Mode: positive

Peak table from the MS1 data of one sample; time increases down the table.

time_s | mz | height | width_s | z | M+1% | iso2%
1029 | 558.488 | 2.4e1 | 6 | - | - | -
1029 | 157.085 | 7.1e0 | 4 | - | - | -
1029 | 709.509 | 4.6e1 | 5 | - | - | -
1029 | 628.575 | 3.6e1 | 7 | - | - | -
1029 | 615.567 | 3.5e1 | 7 | - | - | -
1030 | 273.172 | 4.7e1 | 3 | - | - | -
1030 | 591.561 | 4.6e1 | 14 | - | - | -
1030 | 619.588 | 4.0e1 | 3 | - | - | -
1030 | 509.481 | 2.6e1 | 7 | - | - | -
1030 | 480.455 | 1.7e1 | 3 | - | - | -
1030 | 147.938 | 9.8e0 | 5 | - | - | -
1030 | 565.543 | 4.0e1 | 20 | - | - | -
1030 | 611.607 | 3.5e1 | 6 | - | - | -
1030 | 700.666 | 3.0e1 | 5 | - | - | -
1030 | 530.465 | 1.8e1 | 5 | - | - | -
1031 | 621.596 | 4.6e1 | 3 | - | - | -
1031 | 548.511 | 3.9e1 | 4 | - | - | -
1031 | 603.563 | 3.9e1 | 5 | - | - | -
1031 | 182.192 | 3.4e1 | 11 | - | - | -
1031 | 598.548 | 3.2e1 | 3 | - | - | -
1031 | 419.317 | 2.8e1 | 5 | - | - | -
1031 | 441.301 | 2.6e1 | 10 | - | - | -
1031 | 265.965 | 2.3e1 | 5 | - | - | -
1031 | 741.691 | 1.0e1 | 5 | - | - | -
1031 | 602.562 | 4.6e1 | 8 | - | - | -
1031 | 588.551 | 4.5e1 | 4 | - | - | -
1031 | 581.583 | 4.2e1 | 9 | - | - | -
1031 | 553.544 | 3.9e1 | 2 | - | - | -
1031 | 614.555 | 3.8e1 | 4 | - | - | -
1031 | 419.327 | 3.3e1 | 5 | - | - | -
1031 | 647.610 | 3.3e1 | 4 | - | - | -
1031 | 642.592 | 3.1e1 | 5 | - | - | -
1031 | 523.492 | 3.1e1 | 8 | - | - | -
1031 | 625.639 | 2.8e1 | 4 | - | - | -
1031 | 507.467 | 2.4e1 | 7 | - | - | -
1032 | 561.519 | 3.2e1 | 4 | - | - | -
1032 | 661.641 | 2.6e1 | 3 | - | - | -
1032 | 526.433 | 2.2e1 | 6 | - | - | -
1032 | 112.088 | 2.0e1 | 4 | - | - | -
1032 | 700.242 | 1.9e1 | 5 | - | - | -
1032 | 438.383 | 1.7e1 | 5 | - | - | -
1032 | 556.460 | 1.7e1 | 4 | - | - | -
1032 | 729.701 | 1.4e1 | 4 | - | - | -
1033 | 548.522 | 4.7e1 | 3 | - | - | -
1033 | 672.638 | 4.7e1 | 4 | - | - | -
1033 | 627.562 | 3.2e1 | 6 | - | - | -
1033 | 103.957 | 3.0e1 | 14 | - | - | -
1033 | 506.463 | 3.0e1 | 3 | - | - | -
1033 | 443.343 | 2.7e1 | 5 | - | - | -
1033 | 555.561 | 2.5e1 | 4 | - | - | -
1033 | 569.586 | 2.2e1 | 3 | - | - | -
1033 | 583.475 | 1.8e1 | 9 | - | - | -
1033 | 524.511 | 4.6e1 | 8 | - | - | -
1033 | 689.655 | 3.6e1 | 8 | - | - | -
1033 | 656.601 | 3.3e1 | 4 | - | - | -
1033 | 265.970 | 2.6e1 | 6 | - | - | -
1033 | 685.204 | 2.3e1 | 6 | - | - | -
1033 | 705.675 | 1.9e1 | 6 | - | - | -
1033 | 541.436 | 1.2e1 | 4 | - | - | -
1034 | 649.640 | 3.3e1 | 4 | - | - | -
1034 | 547.485 | 2.7e1 | 5 | - | - | -
1034 | 556.578 | 2.3e1 | 6 | - | - | -
1034 | 136.023 | 2.2e1 | 4 | - | - | -
1034 | 111.017 | 8.1e0 | 5 | - | - | -
1034 | 536.509 | 4.6e1 | 5 | - | - | -
1034 | 690.675 | 4.5e1 | 6 | - | - | -
1034 | 603.550 | 3.9e1 | 3 | - | - | -
1034 | 512.507 | 3.8e1 | 6 | - | - | -
1034 | 226.955 | 3.6e1 | 14 | - | - | -
1034 | 708.734 | 1.9e1 | 5 | - | - | -
1034 | 493.444 | 1.9e1 | 5 | - | - | -
1035 | 579.560 | 4.5e1 | 6 | - | - | -
1035 | 668.641 | 3.6e1 | 4 | - | - | -
1035 | 546.496 | 3.5e1 | 10 | - | - | -
1035 | 627.550 | 3.0e1 | 5 | - | - | -
1035 | 612.643 | 2.7e1 | 3 | - | - | -
1035 | 758.728 | 1.6e1 | 5 | - | - | -
1035 | 481.457 | 1.5e1 | 5 | - | - | -
1035 | 756.690 | 1.2e1 | 11 | - | - | -
1035 | 588.537 | 4.7e1 | 10 | - | - | -
1035 | 577.544 | 4.4e1 | 13 | - | - | -
1035 | 574.533 | 4.2e1 | 11 | - | - | -
1035 | 586.524 | 3.6e1 | 5 | - | - | -
1035 | 573.506 | 3.4e1 | 18 | - | - | -
1035 | 718.723 | 3.0e1 | 9 | - | - | -
1035 | 670.626 | 2.8e1 | 9 | 1 | 64 | -
1035 | 643.590 | 2.6e1 | 7 | - | - | -
1035 | 558.487 | 2.5e1 | 3 | - | - | -
1035 | 710.654 | 2.2e1 | 4 | - | - | -
1035 | 107.968 | 1.0e1 | 7 | - | - | -
1036 | 551.531 | 4.6e1 | 4 | - | - | -
1036 | 688.658 | 3.6e1 | 3 | - | - | -
1036 | 718.693 | 3.5e1 | 9 | - | - | -
1036 | 572.503 | 3.0e1 | 3 | - | - | -
1036 | 520.472 | 3.0e1 | 4 | - | - | -
1036 | 691.672 | 2.7e1 | 3 | - | - | -
1036 | 487.370 | 2.6e1 | 5 | - | - | -
1036 | 129.987 | 2.1e1 | 10 | - | - | -
1036 | 478.446 | 1.7e1 | 9 | - | - | -
1036 | 721.726 | 1.5e1 | 6 | - | - | -
1036 | 548.510 | 4.6e1 | 7 | - | - | -
1036 | 680.692 | 3.9e1 | 6 | - | - | -
1036 | 273.165 | 3.8e1 | 4 | - | - | -
1036 | 561.508 | 3.5e1 | 6 | - | - | -
1036 | 675.652 | 3.3e1 | 4 | - | - | -
1036 | 103.959 | 2.2e1 | 5 | - | - | -
1036 | 769.734 | 1.0e1 | 7 | - | - | -
1036 | 190.906 | 8.6e0 | 4 | - | - | -
1036 | 157.091 | 8.1e0 | 7 | - | - | -
1036 | 436.359 | 8.1e0 | 5 | - | - | -
1037 | 519.460 | 2.6e1 | 7 | - | - | -
1037 | 512.515 | 2.5e1 | 7 | - | - | -
1037 | 158.970 | 2.2e1 | 7 | - | - | -
1037 | 530.465 | 1.9e1 | 7 | - | - | -
1037 | 478.431 | 1.4e1 | 7 | - | - | -
1037 | 759.722 | 1.2e1 | 4 | - | - | -
1037 | 605.571 | 4.7e1 | 13 | - | - | -
1037 | 621.615 | 4.3e1 | 4 | - | - | -
1037 | 549.514 | 4.2e1 | 18 | - | - | -
1037 | 553.545 | 3.9e1 | 6 | - | - | -
1037 | 443.335 | 3.5e1 | 9 | - | - | -
1037 | 700.654 | 3.4e1 | 4 | - | - | -
1037 | 521.480 | 3.1e1 | 4 | - | - | -
1037 | 641.588 | 2.3e1 | 5 | - | - | -
1037 | 543.478 | 1.9e1 | 5 | - | - | -
1037 | 355.288 | 1.9e1 | 6 | - | - | -
1037 | 725.645 | 1.5e1 | 4 | - | - | -
1037 | 463.398 | 1.4e1 | 6 | - | - | -
1037 | 453.397 | 1.0e1 | 4 | - | - | -
1037 | 529.559 | 7.2e0 | 4 | - | - | -
1038 | 617.561 | 4.4e1 | 10 | - | - | -
1038 | 522.498 | 3.9e1 | 9 | - | - | -
1038 | 525.521 | 3.0e1 | 8 | - | - | -
1038 | 584.588 | 3.0e1 | 4 | - | - | -
1038 | 569.572 | 2.8e1 | 3 | - | - | -
1038 | 627.565 | 2.4e1 | 5 | - | - | -
1038 | 672.628 | 4.0e1 | 3 | 1 | 56 | -
1038 | 158.965 | 2.8e1 | 18 | - | - | -
1038 | 669.617 | 1.6e1 | 4 | - | - | -
1038 | 439.396 | 9.1e0 | 4 | - | - | -
1039 | 574.527 | 3.8e1 | 5 | - | - | -
1039 | 647.629 | 3.6e1 | 5 | - | - | -
1039 | 461.378 | 1.0e1 | 4 | - | - | -
1039 | 616.585 | 4.7e1 | 11 | - | - | -
1039 | 535.493 | 3.1e1 | 8 | - | - | -
1039 | 170.100 | 2.0e1 | 4 | - | - | -
1039 | 740.698 | 1.8e1 | 5 | - | - | -
1039 | 492.449 | 1.6e1 | 3 | - | - | -
1039 | 479.434 | 1.4e1 | 4 | - | - | -
1040 | 629.570 | 3.0e1 | 12 | - | - | -
1040 | 641.573 | 2.2e1 | 8 | - | - | -
1040 | 747.764 | 1.1e1 | 4 | - | - | -
1040 | 534.500 | 3.8e1 | 20 | - | - | -
1040 | 631.601 | 3.5e1 | 4 | - | - | -
1040 | 560.502 | 3.1e1 | 4 | - | - | -
1040 | 506.466 | 2.6e1 | 3 | - | - | -
1040 | 584.610 | 2.5e1 | 4 | - | - | -
1040 | 493.444 | 2.0e1 | 7 | - | - | -
1040 | 542.567 | 1.9e1 | 7 | - | - | -
1040 | 250.180 | 1.3e1 | 8 | - | - | -
1040 | 770.759 | 1.3e1 | 3 | - | - | -
1041 | 644.598 | 4.7e1 | 3 | - | - | -
1041 | 510.503 | 3.8e1 | 7 | - | - | -
1041 | 551.540 | 3.5e1 | 5 | - | - | -
1041 | 520.482 | 3.4e1 | 10 | - | - | -
1041 | 136.026 | 2.2e1 | 4 | - | - | -
1041 | 229.138 | 1.3e1 | 5 | - | - | -
1041 | 465.414 | 1.1e1 | 8 | - | - | -
1041 | 637.652 | 3.7e1 | 4 | - | - | -
1041 | 533.473 | 3.2e1 | 10 | - | - | -
1041 | 738.691 | 1.5e1 | 4 | - | - | -
1042 | 540.544 | 4.3e1 | 6 | - | - | -
1042 | 536.519 | 3.8e1 | 4 | - | - | -
1042 | 621.609 | 3.6e1 | 5 | - | - | -
1042 | 509.484 | 2.8e1 | 5 | - | - | -
1042 | 585.510 | 2.6e1 | 4 | - | - | -
1042 | 659.612 | 2.4e1 | 4 | - | - | -
1042 | 103.957 | 2.4e1 | 6 | - | - | -
1042 | 640.571 | 2.2e1 | 5 | - | - | -
1042 | 685.623 | 2.0e1 | 6 | - | - | -
1042 | 339.349 | 1.9e1 | 6 | - | - | -
1042 | 732.731 | 1.9e1 | 3 | - | - | -
1042 | 821.546 | 1.0e1 | 5 | - | - | -
1042 | 615.550 | 3.9e1 | 9 | - | - | -
1042 | 560.514 | 3.5e1 | 5 | - | - | -
1042 | 226.953 | 3.5e1 | 3 | - | - | -
1042 | 661.644 | 3.1e1 | 4 | - | - | -
1042 | 587.523 | 2.9e1 | 9 | - | - | -
1042 | 543.460 | 1.6e1 | 6 | - | - | -
1042 | 399.320 | 1.6e1 | 4 | - | - | -
1042 | 805.778 | 9.1e0 | 5 | - | - | -
1043 | 591.560 | 4.1e1 | 6 | - | - | -
1043 | 273.175 | 4.1e1 | 10 | - | - | -
1043 | 547.495 | 4.0e1 | 20 | - | - | -
1043 | 182.190 | 3.4e1 | 3 | - | - | -
1043 | 708.732 | 2.5e1 | 4 | - | - | -
1043 | 719.706 | 2.1e1 | 4 | - | - | -
1043 | 603.557 | 4.6e1 | 6 | - | - | -
1043 | 607.599 | 4.4e1 | 6 | - | - | -
1043 | 574.533 | 4.3e1 | 7 | - | - | -
1043 | 619.597 | 4.1e1 | 7 | - | - | -
1043 | 575.520 | 3.6e1 | 4 | - | - | -
1043 | 559.489 | 2.6e1 | 5 | - | - | -
1043 | 728.689 | 2.5e1 | 7 | - | - | -
1043 | 673.644 | 2.3e1 | 7 | - | - | -
1043 | 215.126 | 2.1e1 | 10 | - | - | -
1043 | 470.470 | 1.3e1 | 3 | - | - | -
1043 | 102.095 | 1.3e1 | 4 | - | - | -
1043 | 441.313 | 1.3e1 | 4 | - | - | -
1043 | 170.094 | 1.1e1 | 3 | - | - | -
1044 | 644.610 | 3.9e1 | 3 | - | - | -
1044 | 565.544 | 3.5e1 | 6 | - | - | -
1044 | 532.470 | 3.2e1 | 4 | - | - | -
1044 | 571.483 | 2.3e1 | 4 | - | - | -
1044 | 495.465 | 1.5e1 | 5 | - | - | -
1044 | 147.930 | 9.0e0 | 4 | - | - | -
1044 | 591.553 | 4.4e1 | 3 | - | - | -
1044 | 508.482 | 3.5e1 | 16 | - | - | -
1044 | 217.108 | 2.6e1 | 5 | - | - | -
1044 | 506.462 | 2.1e1 | 4 | - | - | -
1044 | 744.680 | 1.7e1 | 6 | - | - | -
1044 | 742.726 | 1.6e1 | 3 | - | - | -
1044 | 760.753 | 1.3e1 | 5 | - | - | -
1044 | 653.558 | 1.3e1 | 4 | - | - | -
1044 | 488.401 | 1.0e1 | 5 | - | - | -
1045 | 633.610 | 3.4e1 | 9 | - | - | -
1045 | 545.474 | 2.6e1 | 16 | - | - | -
1045 | 443.334 | 2.2e1 | 6 | - | - | -
1045 | 229.143 | 1.5e1 | 4 | - | - | -
1045 | 663.654 | 3.6e1 | 8 | - | - | -
1045 | 510.493 | 3.1e1 | 15 | - | - | -
1045 | 734.728 | 1.8e1 | 9 | - | - | -
1046 | 522.501 | 4.5e1 | 8 | - | - | -
1046 | 553.544 | 4.3e1 | 3 | - | - | -
1046 | 531.456 | 3.2e1 | 4 | - | - | -
1046 | 112.090 | 2.8e1 | 9 | - | - | -
1046 | 558.496 | 2.6e1 | 9 | - | - | -
1046 | 498.495 | 1.9e1 | 2 | - | - | -
1046 | 527.437 | 1.4e1 | 5 | - | - | -
1046 | 651.655 | 3.7e1 | 11 | - | - | -
1046 | 518.461 | 1.7e1 | 4 | - | - | -
1047 | 639.655 | 3.1e1 | 8 | - | - | -
1047 | 557.475 | 2.7e1 | 9 | - | - | -
1047 | 533.482 | 2.5e1 | 4 | - | - | -
1047 | 548.517 | 4.5e1 | 14 | - | - | -
1047 | 567.568 | 3.3e1 | 6 | - | - | -
1047 | 182.189 | 3.1e1 | 4 | - | - | -
1047 | 684.631 | 3.1e1 | 10 | - | - | -
1047 | 512.512 | 2.9e1 | 4 | - | - | -
1047 | 511.500 | 2.3e1 | 6 | - | - | -
1047 | 521.483 | 2.3e1 | 4 | - | - | -
1048 | 524.514 | 4.4e1 | 26 | - | - | -
1048 | 657.607 | 2.7e1 | 4 | - | - | -
1048 | 693.702 | 2.4e1 | 5 | - | - | -
1048 | 516.446 | 1.3e1 | 3 | - | - | -
1048 | 422.365 | 9.9e0 | 3 | - | - | -
1048 | 616.567 | 4.4e1 | 7 | - | - | -
1048 | 588.537 | 3.7e1 | 4 | - | - | -
1048 | 507.466 | 3.1e1 | 7 | - | - | -
1048 | 629.564 | 3.1e1 | 3 | - | - | -
1048 | 714.683 | 2.5e1 | 6 | - | - | -
1048 | 669.608 | 2.1e1 | 4 | - | - | -
1048 | 129.991 | 2.1e1 | 7 | - | - | -
1048 | 480.468 | 1.5e1 | 3 | - | - | -
1048 | 105.957 | 1.4e1 | 6 | - | - | -
1049 | 536.520 | 4.2e1 | 6 | - | - | -
1049 | 587.515 | 3.6e1 | 5 | - | - | -
1049 | 586.526 | 3.6e1 | 5 | - | - | -
1049 | 535.498 | 3.5e1 | 5 | - | - | -
1049 | 716.687 | 2.9e1 | 3 | - | - | -
1049 | 572.516 | 2.8e1 | 10 | - | - | -
1049 | 667.599 | 2.5e1 | 4 | - | - | -
1049 | 728.670 | 2.2e1 | 5 | - | - | -
1049 | 541.551 | 1.7e1 | 4 | - | - | -
1049 | 733.727 | 1.2e1 | 4 | - | - | -
1049 | 362.938 | 7.1e0 | 5 | - | - | -
1049 | 273.170 | 3.2e1 | 7 | - | - | -
1049 | 339.339 | 2.0e1 | 5 | - | - | -
1049 | 710.650 | 1.9e1 | 5 | - | - | -
1049 | 491.441 | 1.6e1 | 5 | - | - | -
1049 | 515.429 | 1.3e1 | 4 | - | - | -
1050 | 577.543 | 4.5e1 | 4 | - | - | -
1050 | 635.627 | 4.2e1 | 5 | - | - | -
1050 | 487.385 | 2.0e1 | 5 | - | - | -
1050 | 613.536 | 1.8e1 | 5 | - | - | -
1050 | 554.558 | 4.6e1 | 3 | - | - | -
1050 | 679.680 | 3.5e1 | 3 | - | - | -
1050 | 523.500 | 3.2e1 | 14 | - | - | -
1050 | 651.673 | 3.2e1 | 6 | - | - | -
1050 | 748.756 | 1.4e1 | 4 | - | - | -
1050 | 490.422 | 1.3e1 | 4 | - | - | -
1051 | 647.621 | 4.3e1 | 7 | - | - | -
1051 | 494.463 | 2.6e1 | 5 | - | - | -
1051 | 507.453 | 2.3e1 | 4 | - | - | -
1051 | 503.417 | 1.6e1 | 4 | - | - | -
1051 | 536.511 | 4.1e1 | 4 | - | - | -
1051 | 656.614 | 3.0e1 | 3 | - | - | -
1051 | 539.534 | 2.8e1 | 5 | - | - | -
1051 | 627.568 | 2.5e1 | 6 | - | - | -
1051 | 530.461 | 1.5e1 | 3 | - | - | -
1052 | 600.539 | 3.1e1 | 8 | - | - | -
1052 | 509.488 | 2.3e1 | 7 | - | - | -
1052 | 717.712 | 1.5e1 | 5 | - | - | -
1052 | 565.542 | 4.4e1 | 4 | - | - | -
1052 | 670.608 | 3.7e1 | 4 | - | - | -
1052 | 539.525 | 3.1e1 | 4 | - | - | -
1052 | 520.485 | 2.9e1 | 7 | - | - | -
1052 | 718.703 | 2.4e1 | 4 | - | - | -
1052 | 570.599 | 2.4e1 | 5 | - | - | -
1052 | 643.583 | 2.4e1 | 5 | - | - | -
1052 | 481.445 | 1.2e1 | 7 | - | - | -
1053 | 582.597 | 4.3e1 | 5 | - | - | -
1053 | 579.565 | 4.2e1 | 5 | - | - | -
1053 | 551.537 | 3.4e1 | 4 | - | - | -
1053 | 482.835 | 7.1e0 | 3 | - | - | -
1053 | 182.194 | 4.2e1 | 26 | - | - | -
1053 | 587.533 | 3.6e1 | 4 | - | - | -
1053 | 686.659 | 3.4e1 | 7 | - | - | -
1053 | 640.579 | 2.9e1 | 4 | - | - | -
1053 | 497.483 | 1.6e1 | 5 | - | - | -
1054 | 659.626 | 2.7e1 | 4 | - | - | -
1054 | 728.686 | 1.9e1 | 4 | - | - | -
1054 | 615.544 | 2.8e1 | 4 | - | - | -
1054 | 541.537 | 2.2e1 | 6 | - | - | -
1054 | 693.726 | 1.8e1 | 3 | - | - | -
1054 | 710.681 | 1.8e1 | 4 | - | - | -
1054 | 495.469 | 1.6e1 | 4 | - | - | -
1055 | 128.146 | 3.7e1 | 3 | - | - | -
1055 | 543.467 | 1.9e1 | 5 | - | - | -
1055 | 481.457 | 1.3e1 | 4 | - | - | -
1055 | 577.538 | 3.4e1 | 6 | - | - | -
1055 | 558.490 | 2.5e1 | 4 | - | - | -
1056 | 637.634 | 3.8e1 | 5 | - | - | -
1056 | 537.522 | 3.4e1 | 10 | - | - | -
1056 | 413.274 | 2.6e1 | 4 | - | - | -
1056 | 129.987 | 2.5e1 | 5 | - | - | -
1056 | 136.025 | 2.4e1 | 14 | - | - | -
1056 | 666.816 | 1.6e1 | 6 | - | - | -
1056 | 124.088 | 1.5e1 | 7 | - | - | -
1056 | 609.608 | 4.6e1 | 8 | - | - | -
1056 | 714.668 | 3.4e1 | 4 | - | - | -
1056 | 129.991 | 3.4e1 | 14 | - | - | -
1056 | 687.643 | 3.0e1 | 4 | - | - | -
1056 | 145.989 | 2.9e1 | 4 | - | - | -
1056 | 782.193 | 2.8e1 | 3 | - | - | -
1056 | 665.674 | 2.5e1 | 4 | - | - | -
1057 | 686.639 | 3.5e1 | 8 | - | - | -
1057 | 585.517 | 3.3e1 | 14 | - | - | -
1057 | 573.516 | 2.8e1 | 8 | - | - | -
1057 | 452.418 | 1.4e1 | 4 | - | - | -
1057 | 701.670 | 1.3e1 | 3 | - | - | -
1057 | 540.553 | 4.7e1 | 8 | - | - | -
1057 | 558.501 | 2.1e1 | 5 | - | - | -
1057 | 634.876 | 1.8e1 | 4 | - | - | -
1057 | 331.207 | 1.7e1 | 4 | - | - | -
1057 | 702.884 | 1.6e1 | 5 | - | - | -
1057 | 639.556 | 1.6e1 | 5 | - | - | -
1057 | 537.908 | 1.4e1 | 4 | - | - | -
1058 | 573.496 | 2.9e1 | 7 | - | - | -
1058 | 623.623 | 4.7e1 | 5 | - | - | -
1058 | 672.625 | 4.6e1 | 4 | - | - | -
1058 | 601.553 | 3.4e1 | 4 | - | - | -
1058 | 546.494 | 2.9e1 | 7 | - | - | -
1058 | 712.663 | 2.5e1 | 3 | - | - | -
1058 | 838.830 | 2.1e1 | 5 | - | - | -
1058 | 841.794 | 1.2e1 | 4 | - | - | -
1058 | 749.728 | 1.1e1 | 5 | - | - | -
1059 | 614.562 | 3.4e1 | 8 | - | - | -
1059 | 531.458 | 3.1e1 | 8 | - | - | -
1059 | 401.945 | 2.3e1 | 5 | - | - | -
1059 | 540.544 | 4.6e1 | 5 | - | - | -
1059 | 536.518 | 4.5e1 | 9 | - | - | -
1059 | 584.586 | 3.9e1 | 5 | - | - | -
1059 | 548.516 | 3.5e1 | 6 | - | - | -
1059 | 586.521 | 3.3e1 | 5 | - | - | -
1059 | 655.612 | 2.3e1 | 6 | - | - | -
1060 | 672.648 | 3.8e1 | 12 | - | - | -
1060 | 642.593 | 3.6e1 | 10 | - | - | -
1060 | 507.466 | 2.2e1 | 9 | - | - | -
1060 | 215.125 | 2.0e1 | 5 | - | - | -
1060 | 486.512 | 8.1e0 | 5 | - | - | -
1060 | 790.817 | 7.1e0 | 6 | - | - | -
1060 | 628.569 | 3.8e1 | 9 | - | - | -
1060 | 744.748 | 2.2e1 | 4 | - | - | -
1060 | 487.391 | 2.0e1 | 5 | - | - | -
1060 | 746.732 | 1.7e1 | 4 | - | - | -
1061 | 615.556 | 4.1e1 | 7 | - | - | -
1061 | 631.589 | 3.5e1 | 12 | - | - | -
1061 | 665.660 | 3.3e1 | 6 | - | - | -
1061 | 714.683 | 2.9e1 | 7 | - | - | -
1061 | 721.711 | 2.2e1 | 4 | - | - | -
1061 | 391.288 | 1.4e1 | 8 | - | - | -
1061 | 498.492 | 2.6e1 | 3 | - | - | -
1061 | 107.967 | 8.1e0 | 5 | - | - | -
1062 | 684.634 | 3.2e1 | 8 | - | - | -
1062 | 668.619 | 3.0e1 | 4 | - | - | -
1062 | 712.667 | 2.3e1 | 5 | - | - | -
1062 | 514.537 | 1.7e1 | 8 | - | - | -
1062 | 589.546 | 4.8e1 | 9 | - | - | -
1062 | 637.633 | 4.2e1 | 7 | - | - | -
